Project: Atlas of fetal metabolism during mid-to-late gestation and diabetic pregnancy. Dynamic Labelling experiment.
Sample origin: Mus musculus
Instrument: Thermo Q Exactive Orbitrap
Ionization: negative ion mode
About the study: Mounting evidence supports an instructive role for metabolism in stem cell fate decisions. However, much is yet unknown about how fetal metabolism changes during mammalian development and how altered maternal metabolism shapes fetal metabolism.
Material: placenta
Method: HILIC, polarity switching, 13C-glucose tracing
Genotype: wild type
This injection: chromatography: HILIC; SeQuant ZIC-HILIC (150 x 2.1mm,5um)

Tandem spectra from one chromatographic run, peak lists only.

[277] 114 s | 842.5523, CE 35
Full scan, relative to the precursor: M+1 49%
MINOR (0-25%): 279.2318 / 78.9576 / 152.9944 / 165.0906 / 179.0103 / 163.0151 / 259.2417
MAJOR (25-100%): 255.2322 / 303.2321 / 124.9995

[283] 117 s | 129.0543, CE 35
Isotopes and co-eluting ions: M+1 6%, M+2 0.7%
MINOR (0-25%): 58.9925 / 68.9943 / 101.0592 / 85.0283
MAJOR (25-100%): 129.0543

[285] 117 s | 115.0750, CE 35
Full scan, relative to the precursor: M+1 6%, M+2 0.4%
MINOR (0-25%): 71.0123 / 71.0488
MAJOR (25-100%): 115.0749

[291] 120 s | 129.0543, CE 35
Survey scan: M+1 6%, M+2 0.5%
MINOR (0-25%): 69.0330 / 129.0543 / 87.0437
MAJOR (25-100%): 85.0644

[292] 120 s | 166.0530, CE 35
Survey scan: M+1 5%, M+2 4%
MINOR (0-25%): 153.0045 / 82.9591 / 88.1175
MAJOR (25-100%): 81.9517

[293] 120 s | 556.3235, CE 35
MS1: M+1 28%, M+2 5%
MINOR (0-25%): 180.0177 / 96.9682 / 409.2357 / 111.9554 / 179.0103 / 163.0154
MAJOR (25-100%): 255.2322 / 152.9944 / 78.9576 / 124.9996

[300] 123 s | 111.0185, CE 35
MAJOR (25-100%): 111.0189 / 83.0488 / 91.1871 / 106.3134 / 57.6704 / 52.8550

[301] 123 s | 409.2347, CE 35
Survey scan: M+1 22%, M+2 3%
MINOR (0-25%): 255.2324 / 96.9682 / 171.0055
MAJOR (25-100%): 152.9944 / 78.9576

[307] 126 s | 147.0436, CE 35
MAJOR (25-100%): 87.0074 / 147.0441 / 61.9870 / 85.0279 / 100.8604

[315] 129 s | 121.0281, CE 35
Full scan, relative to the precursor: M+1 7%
MINOR (0-25%): 93.0331 / 108.0203 / 71.0771
MAJOR (25-100%): 121.0281

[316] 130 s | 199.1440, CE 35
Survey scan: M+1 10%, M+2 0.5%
MINOR (0-25%): 199.1444 / 128.9954
MAJOR (25-100%): 181.1333

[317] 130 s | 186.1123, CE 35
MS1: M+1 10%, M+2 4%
MINOR (0-25%): 97.0644 / 142.1221 / 116.0894
MAJOR (25-100%): 125.0958 / 186.1123

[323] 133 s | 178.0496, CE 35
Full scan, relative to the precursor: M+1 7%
MINOR (0-25%): 90.9222 / 78.9576 / 56.9563
MAJOR (25-100%): 148.9993 / 108.9328

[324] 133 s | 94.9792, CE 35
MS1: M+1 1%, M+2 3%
MAJOR (25-100%): 76.9686 / 94.9792

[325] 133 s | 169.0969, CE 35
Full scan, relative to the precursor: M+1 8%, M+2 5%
MINOR (0-25%): 71.0124 / 125.0957 / 140.0706 / 68.0127 / 151.8124 / 89.9172 / 56.9426
MAJOR (25-100%): 169.0970

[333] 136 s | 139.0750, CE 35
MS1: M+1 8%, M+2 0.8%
MINOR (0-25%): 79.9559 / 80.9637 / 96.9587 / 124.0352 / 68.0942
MAJOR (25-100%): 139.0750

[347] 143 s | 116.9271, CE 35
MINOR (0-25%): 99.9244 / 73.0280 / 71.0488 / 59.0124 / 60.9916 / 54.0853
MAJOR (25-100%): 116.9270

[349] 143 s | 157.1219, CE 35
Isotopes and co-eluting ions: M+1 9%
MINOR (0-25%): 113.0596 / 57.0696
MAJOR (25-100%): 157.1222

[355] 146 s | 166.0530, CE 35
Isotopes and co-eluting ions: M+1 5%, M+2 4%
MINOR (0-25%): 80.9637
MAJOR (25-100%): 166.0530 / 79.9559

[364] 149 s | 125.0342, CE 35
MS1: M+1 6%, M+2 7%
MINOR (0-25%): 96.9585 / 105.0365 / 99.0839 / 79.0966
MAJOR (25-100%): 125.0342

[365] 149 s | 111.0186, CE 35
MINOR (0-25%): 56.0784
MAJOR (25-100%): 111.0184 / 94.0369 / 94.9553 / 62.9053

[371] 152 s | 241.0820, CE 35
MAJOR (25-100%): 236.0240 / 133.8226 / 131.8816 / 73.9780 / 51.0184

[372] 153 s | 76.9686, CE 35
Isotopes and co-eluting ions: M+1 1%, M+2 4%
MINOR (0-25%): 59.9658
MAJOR (25-100%): 76.9686

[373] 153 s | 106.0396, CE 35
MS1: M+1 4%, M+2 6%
MINOR (0-25%): 65.0131 / 64.0178 / 69.3325 / 62.7945 / 75.5985 / 74.6817 / 56.7140
MAJOR (25-100%): 106.0396

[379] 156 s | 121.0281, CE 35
MINOR (0-25%): 79.9558 / 93.0332 / 94.9916 / 58.0551
MAJOR (25-100%): 121.0281

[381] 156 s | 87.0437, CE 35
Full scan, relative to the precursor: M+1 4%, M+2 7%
MINOR (0-25%): 83.5203 / 67.1108 / 63.1055 / 57.3360 / 50.3826
MAJOR (25-100%): 87.0437

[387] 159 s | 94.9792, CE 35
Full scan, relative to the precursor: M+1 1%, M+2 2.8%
MAJOR (25-100%): 76.9686 / 94.9792

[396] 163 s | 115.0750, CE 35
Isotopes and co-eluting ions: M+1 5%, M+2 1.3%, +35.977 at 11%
MINOR (0-25%): 71.0488 / 71.0124 / 67.9939
MAJOR (25-100%): 115.0750

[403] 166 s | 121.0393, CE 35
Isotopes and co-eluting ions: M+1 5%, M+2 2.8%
MINOR (0-25%): 108.0201 / 94.9916 / 75.9209 / 75.8979 / 65.0384 / 53.9680
MAJOR (25-100%): 121.0391 / 79.9559 / 93.0331

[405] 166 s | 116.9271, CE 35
MINOR (0-25%): 99.9244 / 73.0280 / 60.9916 / 87.0436 / 59.0124
MAJOR (25-100%): 116.9269

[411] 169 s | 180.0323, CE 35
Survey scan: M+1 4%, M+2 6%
MINOR (0-25%): 52.9306
MAJOR (25-100%): 115.0022 / 74.9952 / 74.9607 / 138.0650

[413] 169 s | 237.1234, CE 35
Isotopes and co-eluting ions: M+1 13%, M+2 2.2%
MINOR (0-25%): 193.1336 / 137.0710 / 148.9950 / 124.0062 / 67.9647
MAJOR (25-100%): 237.1239

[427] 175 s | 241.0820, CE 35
MAJOR (25-100%): 197.8841 / 155.1123 / 146.8185 / 90.9384

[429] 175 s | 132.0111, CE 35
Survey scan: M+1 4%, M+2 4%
MAJOR (25-100%): 91.0287 / 105.0443 / 132.0111 / 67.0287 / 87.0341

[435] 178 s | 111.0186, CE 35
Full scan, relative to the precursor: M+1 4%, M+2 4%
MINOR (0-25%): 85.0280 / 69.0330 / 64.9909 / 100.9825
MAJOR (25-100%): 68.9943

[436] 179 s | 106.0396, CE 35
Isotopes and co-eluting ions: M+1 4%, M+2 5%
MINOR (0-25%): 65.0131 / 64.0178 / 94.1307 / 91.9966
MAJOR (25-100%): 106.0396

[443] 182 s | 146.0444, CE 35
MAJOR (25-100%): 146.0439 / 102.0547 / 74.0233

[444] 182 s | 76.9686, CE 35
MINOR (0-25%): 59.9658
MAJOR (25-100%): 76.9686

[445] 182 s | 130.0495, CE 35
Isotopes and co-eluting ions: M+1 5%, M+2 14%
MINOR (0-25%): 130.0495 / 58.0284 / 65.0131
MAJOR (25-100%): 88.0389

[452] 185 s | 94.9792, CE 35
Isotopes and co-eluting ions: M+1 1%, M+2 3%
MAJOR (25-100%): 76.9686 / 94.9792

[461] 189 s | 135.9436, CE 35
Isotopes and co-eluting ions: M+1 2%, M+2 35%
MINOR (0-25%): 80.9637 / 108.0435
MAJOR (25-100%): 109.9406 / 135.9436

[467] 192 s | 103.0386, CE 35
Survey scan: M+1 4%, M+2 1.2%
MINOR (0-25%): 103.0387 / 73.0281
MAJOR (25-100%): 59.0125

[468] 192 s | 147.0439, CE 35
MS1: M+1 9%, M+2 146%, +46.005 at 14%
MAJOR (25-100%): 147.0442 / 59.0124 / 107.0716 / 87.0075 / 83.1066 / 61.9872

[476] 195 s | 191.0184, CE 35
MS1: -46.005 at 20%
MAJOR (25-100%): 85.0281 / 182.0946 / 62.0269

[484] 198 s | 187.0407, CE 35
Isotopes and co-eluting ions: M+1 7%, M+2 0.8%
MINOR (0-25%): 71.0124
MAJOR (25-100%): 187.0407 / 115.0194

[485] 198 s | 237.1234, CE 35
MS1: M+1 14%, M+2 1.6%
MINOR (0-25%): 193.1329 / 166.0526 / 218.8045 / 82.1075 / 94.8919 / 118.9160 / 89.0130
MAJOR (25-100%): 237.1237

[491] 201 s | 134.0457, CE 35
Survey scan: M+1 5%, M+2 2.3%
MINOR (0-25%): 107.0350 / 92.0239 / 116.9197 / 65.0133
MAJOR (25-100%): 134.0458

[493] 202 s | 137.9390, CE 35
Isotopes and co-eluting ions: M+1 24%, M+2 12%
MINOR (0-25%): 91.8789 / 88.9167 / 127.1262
MAJOR (25-100%): 113.9336 / 73.0281 / 132.0123

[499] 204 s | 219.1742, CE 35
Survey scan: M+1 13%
MINOR (0-25%): 157.0756 / 77.9302 / 76.9571 / 66.0938
MAJOR (25-100%): 219.1745

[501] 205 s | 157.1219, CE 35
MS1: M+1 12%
MINOR (0-25%): 113.0597 / 52.0282
MAJOR (25-100%): 157.1221

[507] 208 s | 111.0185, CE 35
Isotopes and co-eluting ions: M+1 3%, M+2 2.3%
MINOR (0-25%): 83.0123 / 87.0073
MAJOR (25-100%): 111.0185

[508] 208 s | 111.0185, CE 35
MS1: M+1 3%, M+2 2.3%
MINOR (0-25%): 83.7690 / 72.9633 / 59.3753 / 57.3133 / 67.6392 / 60.7186
MAJOR (25-100%): 68.9944

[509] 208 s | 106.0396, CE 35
MINOR (0-25%): 65.0131 / 64.0179 / 62.9068
MAJOR (25-100%): 106.0396

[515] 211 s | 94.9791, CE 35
MAJOR (25-100%): 76.9686 / 94.9792

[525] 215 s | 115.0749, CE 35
MINOR (0-25%): 59.0124 / 87.0073 / 71.0159 / 92.9420 / 56.0579 / 83.0311
MAJOR (25-100%): 115.0749 / 71.0124 / 71.0488

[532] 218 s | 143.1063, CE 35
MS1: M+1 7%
MINOR (0-25%): 99.0437 / 115.0387 / 59.8914
MAJOR (25-100%): 143.1063

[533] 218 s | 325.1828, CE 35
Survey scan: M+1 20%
MINOR (0-25%): 183.0110 / 233.2478
MAJOR (25-100%): 325.1833

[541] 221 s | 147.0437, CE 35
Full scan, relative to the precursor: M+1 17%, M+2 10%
MAJOR (25-100%): 147.0433 / 61.9870 / 102.9981 / 81.8949

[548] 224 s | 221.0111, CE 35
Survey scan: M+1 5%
MINOR (0-25%): 167.9970 / 137.0239
MAJOR (25-100%): 148.9898 / 221.0133

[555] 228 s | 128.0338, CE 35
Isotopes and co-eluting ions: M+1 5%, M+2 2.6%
MINOR (0-25%): 82.0284 / 81.0773
MAJOR (25-100%): 128.0339

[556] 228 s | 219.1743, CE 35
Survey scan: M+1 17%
MINOR (0-25%): 157.0758 / 73.0282 / 185.2182
MAJOR (25-100%): 219.1745

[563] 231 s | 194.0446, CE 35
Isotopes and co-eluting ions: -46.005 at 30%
MAJOR (25-100%): 110.0706 / 154.0609 / 187.0415 / 79.9558

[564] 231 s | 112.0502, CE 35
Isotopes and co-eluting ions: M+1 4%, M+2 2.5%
MINOR (0-25%): 91.9109
MAJOR (25-100%): 112.0502

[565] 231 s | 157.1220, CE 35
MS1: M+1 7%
MINOR (0-25%): 113.0594 / 73.0281 / 130.0395 / 113.0204 / 68.8940 / 113.1484
MAJOR (25-100%): 157.1220

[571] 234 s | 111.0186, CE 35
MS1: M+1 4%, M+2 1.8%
MINOR (0-25%): 83.0123 / 61.9869 / 107.0399
MAJOR (25-100%): 111.0185

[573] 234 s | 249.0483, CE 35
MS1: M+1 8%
MINOR (0-25%): 93.0333 / 137.0230 / 146.1195 / 176.0030
MAJOR (25-100%): 61.9870 / 188.9380

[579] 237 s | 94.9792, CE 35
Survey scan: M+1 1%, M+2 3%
MAJOR (25-100%): 76.9686 / 94.9792

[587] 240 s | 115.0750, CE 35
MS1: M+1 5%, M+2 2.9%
MINOR (0-25%): 71.0488 / 59.0124
MAJOR (25-100%): 115.0751 / 71.0125

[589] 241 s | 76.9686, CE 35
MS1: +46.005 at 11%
MINOR (0-25%): 59.9660
MAJOR (25-100%): 76.9686

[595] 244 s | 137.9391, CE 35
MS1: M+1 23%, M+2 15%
MAJOR (25-100%): 73.0281 / 113.9337 / 122.0228 / 96.6852 / 84.4956 / 70.7049 / 51.7881

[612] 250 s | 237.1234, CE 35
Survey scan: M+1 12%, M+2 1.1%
MINOR (0-25%): 157.0118 / 193.1333 / 197.0037 / 117.8738 / 144.8436 / 212.9980
MAJOR (25-100%): 237.1236

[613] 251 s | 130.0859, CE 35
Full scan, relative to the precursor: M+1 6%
MINOR (0-25%): 113.0591 / 84.0803
MAJOR (25-100%): 130.0859

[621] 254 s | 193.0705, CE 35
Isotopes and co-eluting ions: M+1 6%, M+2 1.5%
MINOR (0-25%): 113.0231 / 135.0297 / 72.9917 / 99.0075
MAJOR (25-100%): 101.0230 / 71.0125 / 85.0281 / 59.0124 / 83.0125 / 73.0280

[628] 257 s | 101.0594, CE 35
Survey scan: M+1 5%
MAJOR (25-100%): 59.0123 / 72.4648 / 90.3229 / 81.1983 / 73.6240

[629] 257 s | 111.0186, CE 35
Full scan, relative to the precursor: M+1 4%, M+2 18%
MINOR (0-25%): 84.0200 / 69.0331 / 59.0882
MAJOR (25-100%): 68.9943 / 85.0281

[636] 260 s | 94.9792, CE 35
MAJOR (25-100%): 76.9686 / 94.9792

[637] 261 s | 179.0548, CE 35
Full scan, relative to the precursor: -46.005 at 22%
MINOR (0-25%): 87.0070
MAJOR (25-100%): 75.0073 / 179.0549 / 108.9327 / 90.9223

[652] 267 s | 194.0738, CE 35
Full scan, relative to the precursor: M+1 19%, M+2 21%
MAJOR (25-100%): 79.9560 / 87.7799 / 174.0672 / 58.9054 / 104.7852 / 63.8637

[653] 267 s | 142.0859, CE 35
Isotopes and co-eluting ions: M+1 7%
MINOR (0-25%): 97.0282 / 56.4543 / 71.2032 / 81.6998 / 75.6127 / 73.1946 / 53.3340
MAJOR (25-100%): 142.0859

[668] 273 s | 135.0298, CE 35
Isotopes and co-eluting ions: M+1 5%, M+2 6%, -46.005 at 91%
MINOR (0-25%): 90.9220 / 75.0075 / 65.0131 / 107.0485
MAJOR (25-100%): 135.0298 / 92.0240

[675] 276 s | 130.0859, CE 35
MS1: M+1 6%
MINOR (0-25%): 68.0208 / 67.0177
MAJOR (25-100%): 130.0859

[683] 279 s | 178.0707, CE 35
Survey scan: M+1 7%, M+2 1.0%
MINOR (0-25%): 116.0704 / 79.9560
MAJOR (25-100%): 60.9917

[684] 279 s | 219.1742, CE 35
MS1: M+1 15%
MINOR (0-25%): 144.0444
MAJOR (25-100%): 219.1745

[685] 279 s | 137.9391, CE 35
MINOR (0-25%): 133.3056 / 70.1626 / 85.8446 / 56.7432 / 54.0125
MAJOR (25-100%): 73.0280 / 113.9336

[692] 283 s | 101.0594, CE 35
MINOR (0-25%): 59.0237 / 73.0280 / 57.0333
MAJOR (25-100%): 59.0126

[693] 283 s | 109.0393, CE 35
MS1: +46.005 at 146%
MINOR (0-25%): 72.4475 / 75.5471 / 53.6892 / 54.8558 / 57.9805 / 56.6384
MAJOR (25-100%): 83.0124

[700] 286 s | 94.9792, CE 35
MAJOR (25-100%): 76.9686 / 94.9792

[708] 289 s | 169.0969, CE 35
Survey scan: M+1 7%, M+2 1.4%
MINOR (0-25%): 71.0125 / 66.0335 / 140.0702 / 82.0285 / 68.0127 / 142.0858 / 75.0782 / 84.0492 / 75.0834
MAJOR (25-100%): 169.0970

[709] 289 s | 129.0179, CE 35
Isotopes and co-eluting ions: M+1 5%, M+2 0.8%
MINOR (0-25%): 68.9943 / 85.0280 / 129.0177 / 71.0124 / 83.0123 / 55.0176
MAJOR (25-100%): 67.0175 / 58.9925 / 57.0332

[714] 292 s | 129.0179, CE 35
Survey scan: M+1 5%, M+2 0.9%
MAJOR (25-100%): 87.0439 / 85.0645 / 87.0549 / 74.0232 / 63.0766 / 52.0769

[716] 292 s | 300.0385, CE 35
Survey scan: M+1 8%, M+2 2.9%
MINOR (0-25%): 180.9796 / 79.9561 / 296.2923 / 101.0233 / 100.0386 / 201.1888
MAJOR (25-100%): 198.9905 / 138.9692 / 96.9587 / 300.0386

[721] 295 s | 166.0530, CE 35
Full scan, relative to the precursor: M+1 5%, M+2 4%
MINOR (0-25%): 80.9637
MAJOR (25-100%): 166.0530 / 79.9559

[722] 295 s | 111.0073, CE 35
MINOR (0-25%): 72.9918 / 63.0405 / 56.0827
MAJOR (25-100%): 68.9943 / 85.0280

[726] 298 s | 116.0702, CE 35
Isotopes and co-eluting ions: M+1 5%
MINOR (0-25%): 86.0233 / 71.0122
MAJOR (25-100%): 116.0703 / 59.9839

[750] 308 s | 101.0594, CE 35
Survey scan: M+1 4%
MAJOR (25-100%): 59.0125 / 73.0282 / 58.4007 / 86.1460 / 59.2849 / 83.5852 / 67.5881 / 51.5383 / 50.1940

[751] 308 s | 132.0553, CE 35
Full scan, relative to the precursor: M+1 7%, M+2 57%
MINOR (0-25%): 91.0283 / 71.0122 / 98.0660 / 65.0126
MAJOR (25-100%): 115.9195

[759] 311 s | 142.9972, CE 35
MAJOR (25-100%): 101.0594 / 83.0490 / 71.0123 / 118.0400 / 115.0022 / 71.0487 / 120.1523

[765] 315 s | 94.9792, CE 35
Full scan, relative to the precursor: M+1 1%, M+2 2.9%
MAJOR (25-100%): 76.9686 / 94.9792

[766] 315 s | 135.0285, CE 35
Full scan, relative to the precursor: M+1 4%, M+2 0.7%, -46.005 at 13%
MINOR (0-25%): 72.9917 / 117.0179 / 89.0230 / 59.0124 / 71.0124
MAJOR (25-100%): 75.0073 / 135.0284

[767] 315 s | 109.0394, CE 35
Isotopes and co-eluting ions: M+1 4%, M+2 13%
MINOR (0-25%): 66.6566 / 105.2468 / 82.8719 / 87.5386 / 72.4802 / 69.5001
MAJOR (25-100%): 83.0124
